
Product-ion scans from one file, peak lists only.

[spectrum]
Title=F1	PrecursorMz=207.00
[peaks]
67.000: 6
69.000: 9
70.000: 31
71.000: 100
72.000: 6
83.000: 6
84.000: 16
85.000: 42
98.000: 11
99.000: 10
112.000: 5
113.000: 6
156.000: 5

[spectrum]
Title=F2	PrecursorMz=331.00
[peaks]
67.000: 6
69.000: 13
70.000: 16
71.000: 100
72.000: 6
82.000: 6
83.000: 17
84.000: 8
85.000: 58
97.000: 14
99.000: 22
111.000: 6
113.000: 13
127.000: 8

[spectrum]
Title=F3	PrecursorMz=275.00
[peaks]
67.000: 6
69.000: 13
70.000: 16
71.000: 100
72.000: 5
82.000: 6
83.000: 20
84.000: 7
85.000: 58
97.000: 17
99.000: 22
111.000: 7
113.000: 13
127.000: 7
